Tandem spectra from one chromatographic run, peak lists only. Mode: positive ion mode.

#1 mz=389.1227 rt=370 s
mid, 5-25%: [117.9633, 128.0439, 145.0997, 157.0956, 163.0748, 166.0577, 259.0629, 277.1826, 301.1484, 315.0594, 328.1004, 365.1701, 371.2320, 374.0915, 381.1828]
high, 25-60%: [86.0594, 197.0148, 213.0547, 239.1128, 251.1758, 283.0975, 327.0837, 331.0783, 341.0708, 356.0865, 360.0760, 374.1117]
top, >60%: [359.0869]

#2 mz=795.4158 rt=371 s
mid, 5-25%: [137.0931, 142.9556, 201.0365, 203.0472, 301.0865, 315.1167, 327.0997, 327.1707, 333.2014, 349.1554, 349.2438, 413.1841, 429.1876, 437.1936, 437.2174, 477.2620, 481.2607, 499.1811, 515.3528, 541.2277, 709.3466, 710.3404, 711.3562, 723.3761, 777.3940, 791.4169, 793.4286]
top, >60%: [795.4111]

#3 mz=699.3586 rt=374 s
mid, 5-25%: [107.9628, 173.0397, 223.0715, 248.9219, 328.1126, 345.2094, 359.1669, 360.1527, 375.2536, 377.1860, 393.4152, 399.2152, 413.1812, 425.2113, 437.1933, 459.0624, 493.2888, 538.3166, 542.7634, 555.3558, 561.1504, 609.3122, 656.8010, 660.0189, 696.3481, 697.3741]
high, 25-60%: [537.2974]
top, >60%: [699.3594]

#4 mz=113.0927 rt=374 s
low, <5%: [90.9221]
mid, 5-25%: [90.9458, 95.0848, 100.9406, 108.0380]
top, >60%: [113.0930]

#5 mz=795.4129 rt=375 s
mid, 5-25%: [135.0376, 149.0965, 185.0379, 199.1265, 247.2071, 335.1903, 341.1164, 405.2271, 437.1962, 469.2016, 504.2310, 510.2350, 528.7083, 541.2277, 551.2776, 570.2260, 589.2217, 597.2540, 625.3265, 626.3433, 667.3288, 687.9538, 693.3981, 711.3688, 791.4048, 793.0238, 793.3922]
top, >60%: [795.4171]

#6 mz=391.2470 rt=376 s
low, <5%: [87.0444, 127.0312, 165.0885, 265.1616, 270.0536, 280.0734, 286.0775, 287.1367, 291.8382, 298.9165, 300.0635, 302.9366, 307.0815, 315.0409, 331.0830, 344.2007, 348.0103, 355.0604, 355.1335, 356.0550, 360.0799, 370.9050, 381.1888, 389.1825]
mid, 5-25%: [342.0744, 359.0691, 389.1252]
top, >60%: [391.2467]

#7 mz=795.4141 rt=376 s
mid, 5-25%: [115.0418, 127.0384, 133.0845, 181.0472, 194.1194, 197.0334, 277.2229, 301.0791, 322.0380, 392.2477, 410.2783, 431.2230, 437.1956, 441.1102, 484.2952, 485.1937, 624.3177, 651.3578, 677.3154, 707.4064, 712.3609, 713.0474, 778.4163, 793.3965, 793.4483]
high, 25-60%: [667.3245, 791.4182]
top, >60%: [795.4089]

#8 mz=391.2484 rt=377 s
low, <5%: [145.0492, 159.1343, 169.0366, 177.0557, 216.9514, 246.1969, 262.1234, 268.0175, 270.0503, 286.1096, 288.0573, 293.0750, 305.0266, 314.0973, 317.1604, 332.0880, 355.2141, 356.0920, 381.6986, 389.0779]
mid, 5-25%: [149.0420, 331.0763, 345.0551, 359.0742, 359.1002, 360.6917]
high, 25-60%: [389.1238]
top, >60%: [391.2461]

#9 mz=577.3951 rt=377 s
low, <5%: [133.0880, 155.0834, 165.0853, 210.9780, 233.1870, 248.1061, 277.2231, 278.2195, 279.1314, 287.1127, 289.2487, 299.0718, 301.0903, 410.8214, 426.1523, 443.0508, 476.9507, 490.0182, 543.0161, 543.3607, 566.0027, 573.1506]
mid, 5-25%: [178.0103, 395.0526, 559.3799, 560.3997, 575.3712]
top, >60%: [577.3920]

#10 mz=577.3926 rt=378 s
low, <5%: [285.1467, 317.2235]
mid, 5-25%: [177.0547, 177.1136, 196.8953, 232.9254, 232.9625, 233.1852, 243.1027, 275.2304, 276.2032, 308.9345, 322.2494, 371.1859, 374.1321, 376.1362, 408.0201, 418.8026, 431.2383, 440.9129, 490.9734, 496.1944, 502.0258, 558.4563, 559.3823, 560.8790, 575.3389]
top, >60%: [577.3992]

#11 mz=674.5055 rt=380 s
mid, 5-25%: [127.0345, 163.0554, 175.1433, 232.1672, 233.1528, 250.9117, 285.0975, 285.2044, 299.9267, 359.0706, 363.2256, 371.1380, 375.0903, 393.0341, 401.6768, 484.5051, 559.0087, 561.7072, 655.3866, 671.3227]
high, 25-60%: [176.1351, 233.1781, 291.2129, 349.2687, 657.4962, 658.4760]
top, >60%: [117.0903, 674.5125]

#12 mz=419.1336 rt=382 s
mid, 5-25%: [117.0848, 176.0461, 190.9430, 217.0852, 228.9711, 229.9774, 257.9933, 262.9414, 264.0422, 270.9056, 289.0888, 291.2393, 298.0468, 313.1360, 332.9186, 334.1783, 347.1183, 351.1787, 377.2679, 381.1606, 383.2282, 389.0859, 389.1972, 403.1004, 404.1059, 412.7183, 417.3007]
top, >60%: [419.1380]

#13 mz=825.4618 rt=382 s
mid, 5-25%: [216.9000, 229.1518, 246.9885, 266.1490, 279.0693, 310.1782, 321.2345, 330.8402, 341.1344, 401.3517, 411.1096, 438.1876, 469.1367, 483.0713, 521.2835, 524.0525, 525.3781, 544.3862, 551.2784, 565.2211, 627.7495, 724.7081, 727.3863, 740.3682, 750.2479, 779.4235, 793.3821]
top, >60%: [825.4636]

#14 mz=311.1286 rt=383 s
low, <5%: [302.9377]
mid, 5-25%: [95.0481, 101.0559, 124.9633, 125.0950, 142.9133, 142.9493, 195.1300, 208.1150, 217.0727, 220.9104, 230.9132, 270.0784, 279.2344, 309.1794, 309.2137]
top, >60%: [311.1293]

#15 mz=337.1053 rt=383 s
low, <5%: [101.0949, 318.9572, 320.1057]
mid, 5-25%: [117.0875, 155.0910, 163.1420, 184.1337, 201.1102, 224.9904, 245.1579, 246.8700, 253.1770, 307.8619, 311.0452, 335.2224]
top, >60%: [337.1073]

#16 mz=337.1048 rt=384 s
low, <5%: [81.0626, 133.0638, 149.0061, 149.0963, 156.9540, 165.0907, 174.1004, 179.1057, 197.1395, 201.9203, 202.0275, 284.6842, 294.8499, 296.1473, 319.1949, 335.2262]
mid, 5-25%: [231.8999, 307.1467]
top, >60%: [337.1074]

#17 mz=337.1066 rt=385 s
low, <5%: [302.9098]
mid, 5-25%: [85.0239, 117.0713, 117.9916, 121.0990, 151.0625, 153.1407, 187.0991, 201.1508, 217.9520, 241.9693, 285.0901, 311.0502, 312.9020, 313.1796, 335.2172]
top, >60%: [337.1081]

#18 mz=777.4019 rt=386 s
mid, 5-25%: [109.0275, 164.8782, 168.1066, 179.0522, 179.1443, 229.1781, 231.1247, 251.1245, 254.9713, 300.0270, 345.0805, 397.1289, 427.0470, 444.1234, 449.2563, 469.2102, 470.2116, 476.4974, 527.2855, 549.2819, 549.3184, 598.3482, 613.8170, 615.0936, 687.5018, 705.9243, 766.2640]
top, >60%: [777.4012]

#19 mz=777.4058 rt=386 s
mid, 5-25%: [81.0272, 133.0831, 184.1073, 207.1386, 265.1532, 268.1557, 274.1084, 275.2104, 277.2153, 291.1970, 297.9253, 375.0624, 469.2045, 485.2076, 503.3440, 509.2839, 549.2352, 550.2751, 553.2269, 635.0410, 679.0638, 684.1699, 694.0113, 773.3790, 773.4188, 775.3476, 775.3880]
top, >60%: [777.4045]

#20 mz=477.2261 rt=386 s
mid, 5-25%: [83.0470, 145.0984, 154.9314, 176.8510, 179.1444, 213.0591, 214.0793, 233.1488, 241.0910, 251.9426, 279.1009, 287.1121, 304.1006, 320.8566, 347.1541, 365.1516, 367.1780, 367.2260, 369.8858, 370.1725, 371.2461, 375.0163, 402.9368, 412.2793, 423.0017, 428.1857, 436.1904]
top, >60%: [477.2271]

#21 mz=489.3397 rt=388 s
mid, 5-25%: [122.0677, 147.1141, 159.1209, 165.0941, 180.1122, 213.0379, 246.9855, 255.1183, 337.0790, 345.1019, 350.1674, 351.0576, 363.6561, 368.1742, 397.1637, 399.1587, 415.2502, 418.7670, 423.0975, 430.9602, 440.1931, 448.2480, 451.2372, 456.2658, 471.3266, 472.3328, 487.3311]
top, >60%: [489.3385]

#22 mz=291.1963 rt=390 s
mid, 5-25%: [83.0446, 90.9755, 91.0515, 135.0827, 151.0689, 151.1156, 163.0009, 165.0900, 171.1102, 189.1170, 202.1012, 234.0694, 244.1363, 245.0391, 246.2013, 247.1159, 253.1384, 261.0710, 264.9171, 267.0004, 275.1822, 275.2155, 279.0919, 281.0085]
top, >60%: [291.1979]

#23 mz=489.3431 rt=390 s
low, <5%: [145.0931, 147.0739, 200.1089, 202.1068, 225.0191, 233.1987, 261.0935, 285.1683, 301.0806, 309.0751, 357.1398, 412.7005, 450.1014]
mid, 5-25%: [203.9902, 293.2142, 307.1190, 325.0328, 355.9794, 399.1031, 405.4315, 463.9330, 465.7501, 471.3334, 471.3697, 472.2017, 487.2944, 487.3311]
top, >60%: [489.3437]

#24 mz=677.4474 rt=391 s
low, <5%: [117.0875, 165.0113, 209.1163, 217.0720, 220.0960, 317.0156, 335.2626, 368.8266, 385.7287, 423.1166, 470.0352, 481.9977, 519.2570, 550.1933, 588.1096, 591.1051, 614.4073, 619.3795, 624.5656, 675.1058, 675.1959]
mid, 5-25%: [171.1192, 435.1044, 552.7542, 657.4736, 674.3665, 675.4376]
top, >60%: [677.4440]

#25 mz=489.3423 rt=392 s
low, <5%: [111.0743, 164.9219, 165.0552, 165.0926, 225.1205, 253.0996, 267.0910, 267.1639, 282.1740, 287.9620, 289.1027, 305.1721, 325.2100, 347.1331, 350.8918, 355.1104, 366.0437, 372.9728, 385.0858, 442.6570, 444.1834, 464.0410, 469.8004, 471.3362, 472.3436, 473.2954, 487.3205]
top, >60%: [489.3403]

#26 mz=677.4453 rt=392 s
low, <5%: [97.0549, 119.1019, 163.0650, 225.1558, 257.1727, 325.1360, 338.9379, 365.4461, 387.2394, 396.9202, 404.2249, 452.9685, 487.7986, 493.8759, 518.3710, 522.6016, 535.2859, 572.7772, 575.4055, 586.1876, 594.2069, 610.8298, 615.1511, 639.3914, 674.1655, 675.4186, 675.4482]
top, >60%: [677.4444]

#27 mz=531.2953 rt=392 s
low, <5%: [89.0553, 133.0844, 201.0419, 213.0990, 233.1805, 234.1923, 237.0201, 250.1330, 276.0812, 303.1566, 371.0073, 413.9107, 416.1841, 437.0087, 451.1761, 507.1314, 511.4028]
mid, 5-25%: [85.0246, 251.1254, 281.1786, 283.9566, 368.1875, 384.4300, 426.0653, 480.2119, 515.3589, 516.3715]
top, >60%: [531.2939]

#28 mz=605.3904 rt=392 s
low, <5%: [99.0795, 232.8701, 269.1723, 277.2161, 310.9513, 325.1442, 341.1956, 354.1669, 365.1890, 379.9026, 467.1452, 511.1403, 524.1247, 529.1085, 589.4408]
mid, 5-25%: [101.0572, 123.0756, 133.0834, 198.9695, 222.1355, 309.9354, 311.2203, 321.2506, 455.5085, 535.1588, 587.3394, 601.2043]
top, >60%: [605.3918]

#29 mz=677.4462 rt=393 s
low, <5%: [83.0449, 117.0901, 184.9167, 186.1342, 210.8924, 225.9893, 233.1717, 314.9896, 378.9913, 436.2295, 476.8556, 487.3805, 489.2018, 535.7200, 545.3602, 546.7330, 578.3872, 585.1407, 587.1353, 592.1362, 612.3392, 635.1096, 642.9705, 658.5007, 673.5071, 674.4898, 675.4292]
top, >60%: [677.4445]

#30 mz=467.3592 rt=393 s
mid, 5-25%: [87.0440, 101.0928, 127.0428, 131.0662, 166.9791, 175.1309, 208.0797, 210.9944, 225.0879, 227.0012, 233.1689, 246.9916, 267.0908, 301.0948, 321.1526, 356.1541, 368.2338, 374.0331, 377.1651, 389.0700, 392.1166, 393.0362, 428.0125, 447.6844, 451.3695, 465.2351, 467.3577]
top, >60%: [117.0871]

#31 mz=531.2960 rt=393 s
low, <5%: [121.0207, 177.1101, 183.1151, 248.0864, 261.0768, 275.2003, 276.1576, 281.1819, 304.1676, 343.0288, 367.1735, 380.6632, 385.3528, 429.2640, 472.0580, 496.1546, 505.1217, 517.3700, 528.2073]
mid, 5-25%: [79.0489, 147.1336, 217.0822, 247.1207, 307.1454, 397.7435, 515.3612, 528.4169]
top, >60%: [531.2968]

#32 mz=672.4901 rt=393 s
mid, 5-25%: [80.0498, 101.0544, 213.1466, 233.1790, 243.0096, 329.2031, 350.8687, 351.0759, 359.8118, 407.2970, 424.1976, 426.2112, 438.9067, 451.0134, 465.7292, 479.5186, 502.1448, 515.0618, 525.4941, 546.2067, 557.4579, 622.6698, 670.4004]
high, 25-60%: [117.0924, 175.1331, 670.4369]
top, >60%: [669.4245, 672.4921]

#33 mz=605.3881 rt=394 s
low, <5%: [165.0523, 221.1427, 233.1836, 241.0703, 254.9545, 272.1754, 331.2225, 475.5398, 478.9916, 489.9980, 503.3162, 525.3170, 557.6594]
mid, 5-25%: [101.0569, 196.9750, 197.0434, 252.1301, 345.2168, 431.9534, 443.8277, 449.2684, 454.7058, 463.1317, 510.9203, 511.0426, 603.3963, 603.7138]
top, >60%: [605.3883]

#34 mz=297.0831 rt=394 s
mid, 5-25%: [91.0527, 191.0012, 196.9774, 207.0362, 209.0117, 210.0129, 214.9793, 223.0307, 226.0308, 227.0284, 229.0023, 248.9869, 249.0291, 265.0224, 265.1366, 266.0246, 267.9701, 268.0018, 268.9998, 282.0558, 282.9539, 285.0292, 297.0821]
high, 25-60%: [267.0017, 281.0494, 284.0294]
top, >60%: [225.0426, 283.0309]

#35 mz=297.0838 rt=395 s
low, <5%: [113.0555, 135.9711, 207.0342, 214.9852, 228.0591, 239.0250, 249.9855, 252.9853, 268.2228]
mid, 5-25%: [190.9993, 209.0097, 210.9898, 223.0284, 226.0408, 229.0012, 265.0211, 266.0177, 267.9974, 269.0110, 282.0474, 285.0271, 297.0815]
high, 25-60%: [225.0428, 227.0198, 281.0515, 284.0310]
top, >60%: [266.9981, 283.0324]

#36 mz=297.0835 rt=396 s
mid, 5-25%: [151.9333, 180.9803, 192.0147, 205.0211, 210.9921, 213.0263, 226.0433, 227.0242, 227.0345, 229.0003, 232.0465, 248.9792, 261.1729, 264.9641, 265.9638, 266.0186, 267.2852, 268.9515, 280.9999, 282.0558, 282.3271, 285.0160]
high, 25-60%: [265.0206, 267.0003, 281.0493, 284.0349]
top, >60%: [225.0425, 283.0326]

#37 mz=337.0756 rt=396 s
low, <5%: [113.0934, 143.0816, 149.0151, 188.0251, 202.9588, 209.0275, 209.0742, 223.0532, 225.0680, 226.0653, 228.0209, 237.0224, 245.0154, 252.0585, 253.9940, 263.0089, 271.0554, 277.0668, 282.9832, 285.0285, 288.9629, 292.0084, 300.0598, 302.0526, 304.9067, 335.1137, 335.1813]
top, >60%: [337.0737]

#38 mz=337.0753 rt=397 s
low, <5%: [93.0673, 135.1160, 149.0090, 151.1102, 173.1323, 190.9735, 226.0432, 228.0389, 229.0368, 232.1005, 240.9772, 242.0565, 244.9927, 259.0415, 263.0023, 264.9608, 272.9885, 277.0097, 294.9399, 303.9609, 318.9674, 319.1977, 321.2496, 335.2020, 335.2440]
mid, 5-25%: [257.1012, 318.1750]
top, >60%: [337.0784]

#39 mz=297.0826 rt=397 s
mid, 5-25%: [91.0521, 171.0870, 187.1111, 203.1717, 223.0159, 239.1055, 249.1271, 252.9503, 254.9476, 255.3170, 265.0150, 267.9930, 282.0601, 284.0714, 295.3011]
high, 25-60%: [158.9230, 225.0450, 227.0371, 261.0589, 280.2339, 284.0265]
top, >60%: [267.0011, 283.0312]

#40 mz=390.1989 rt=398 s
mid, 5-25%: [93.0658, 145.0481, 148.9907, 149.0214, 162.1360, 185.1020, 192.0118, 224.8843, 231.0764, 267.0969, 286.1040, 287.1173, 298.9749, 300.0505, 300.1714, 303.1064, 308.1124, 313.0924, 333.1550, 341.0704, 346.1283, 349.2457, 354.0486, 371.0446, 381.7016]
high, 25-60%: [331.0867]
top, >60%: [285.1031, 381.1982]

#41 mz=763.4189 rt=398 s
low, <5%: [91.0502, 273.1832, 320.1480, 335.2521, 393.0085, 401.1234, 469.2085, 533.1927, 562.4293, 751.1008, 759.4296]
mid, 5-25%: [191.1623, 259.2295, 269.1063, 273.0033, 307.0650, 357.1529, 366.8811, 368.0931, 424.6523, 492.1430, 521.1791, 535.2939, 541.2144, 760.4096, 760.4486, 761.2548]
top, >60%: [763.4250]

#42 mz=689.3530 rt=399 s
low, <5%: [97.0243, 121.0655, 125.0927, 172.1143, 176.1152, 207.1453, 231.1404, 248.1307, 266.9134, 281.1773, 339.1771, 353.6688, 372.1307, 398.7752, 409.1736, 411.1273, 436.7692, 453.3266, 465.1611, 467.2150, 509.4798, 548.8500, 559.1061, 575.0740, 620.4006]
mid, 5-25%: [466.2142]
high, 25-60%: [465.2108]
top, >60%: [689.3513]

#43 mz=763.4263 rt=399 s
low, <5%: [157.0967, 173.1142, 174.0676, 237.1424, 283.1595, 373.2198, 458.0346, 522.2865, 605.4883, 625.2893, 631.1874, 759.4826]
mid, 5-25%: [337.0898, 351.2488, 373.1128, 377.2260, 423.2166, 435.2793, 461.5023, 521.1802, 522.1738, 543.3682, 544.3633, 544.3942, 562.3856, 584.2801, 629.0798]
top, >60%: [763.4249]

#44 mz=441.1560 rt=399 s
mid, 5-25%: [84.0439, 121.0625, 147.0414, 164.0810, 172.9401, 271.0626, 279.9446, 281.9603, 286.0464, 299.0642, 310.1594, 315.0919, 315.1900, 342.7918, 343.0349, 346.1080, 359.1087, 393.1872, 399.0229, 433.6585, 438.2418, 439.1968]
high, 25-60%: [190.9511, 343.0899, 345.0908, 373.1637, 441.1538]
top, >60%: [344.0891]

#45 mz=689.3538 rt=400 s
low, <5%: [147.0620, 260.1172, 280.9800, 375.1048, 393.0644, 404.1475, 444.9971, 483.4518, 485.9938, 488.3061, 491.9199, 522.7147, 527.3094, 579.0900, 616.1946, 623.4579, 648.5029, 668.9421, 672.9796]
mid, 5-25%: [133.0982, 311.0654, 349.2489, 353.1716, 465.2118, 568.9349, 572.2106, 687.8487]
top, >60%: [689.3511]

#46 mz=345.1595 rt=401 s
mid, 5-25%: [107.0812, 130.0764, 136.1131, 141.0531, 162.1442, 177.1300, 179.0822, 234.0165, 237.1650, 243.0779, 251.0786, 251.8669, 261.0558, 273.1708, 281.0716, 285.0984, 305.1799, 312.0651, 316.9952, 327.2039, 330.0706, 335.8924, 341.1359, 343.2290]
top, >60%: [345.1607]

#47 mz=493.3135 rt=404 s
mid, 5-25%: [134.0878, 167.0861, 209.0506, 237.0757, 243.0229, 261.0969, 264.0621, 274.0296, 286.0721, 297.0510, 335.3839, 336.0645, 347.0353, 376.0900, 377.2278, 382.0990, 393.0851, 397.2956, 438.2605, 443.1959, 444.1572, 447.2345, 462.8330, 484.4064, 490.3487, 490.7523, 491.2846]
top, >60%: [493.3156]

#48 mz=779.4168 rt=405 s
mid, 5-25%: [81.0662, 97.0631, 147.1116, 162.1289, 163.1044, 193.1172, 223.1395, 227.0744, 233.1950, 271.1800, 301.1130, 352.8986, 367.1766, 479.3106, 568.2877, 665.3434, 679.2684, 689.0653, 693.9888, 694.3483, 736.0264, 761.4127, 775.3741, 775.4346, 776.5644]
high, 25-60%: [777.4111]
top, >60%: [693.3558, 779.4160]

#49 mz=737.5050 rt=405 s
low, <5%: [83.0445, 139.1106, 173.1048, 197.1317, 199.1471, 267.0759, 321.1651, 326.8755, 331.2159, 365.2076, 380.2519, 429.2085, 530.6335, 577.0248, 674.2680, 694.3925]
mid, 5-25%: [93.0704, 147.0771, 175.1378, 236.9743, 267.1586, 268.1610, 275.2037, 505.3454, 509.0893, 531.4146, 541.3444]
top, >60%: [737.5082]

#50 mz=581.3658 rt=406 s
low, <5%: [115.0816, 133.0853, 174.0667, 312.2137, 365.0730, 384.0878, 394.1797, 396.9295, 423.0311, 433.0313, 475.0920, 485.9534, 513.4417, 532.9482, 579.4045]
mid, 5-25%: [143.0800, 155.0657, 223.1089, 279.1631, 331.1722, 336.9675, 391.1834, 412.1743, 446.1536, 463.5611, 527.0174, 579.1496]
top, >60%: [581.3671]

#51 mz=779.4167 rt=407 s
mid, 5-25%: [133.0840, 166.0568, 291.2204, 302.0865, 326.1689, 345.2612, 373.1185, 385.1754, 387.1205, 395.1729, 425.1214, 439.1720, 451.9528, 457.2083, 465.2285, 469.2032, 479.3368, 495.2100, 524.0988, 526.2606, 531.3020, 607.3046, 693.9548, 776.4302, 777.4166]
high, 25-60%: [693.3506, 694.3560]
top, >60%: [779.4258]

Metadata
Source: Citrus sinensis
MS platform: maXis 4G
Material: leaf
Extract: ethanol (100%)
Data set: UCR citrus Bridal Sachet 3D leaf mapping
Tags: citrus, orange, HLB, greening, leaf
Repository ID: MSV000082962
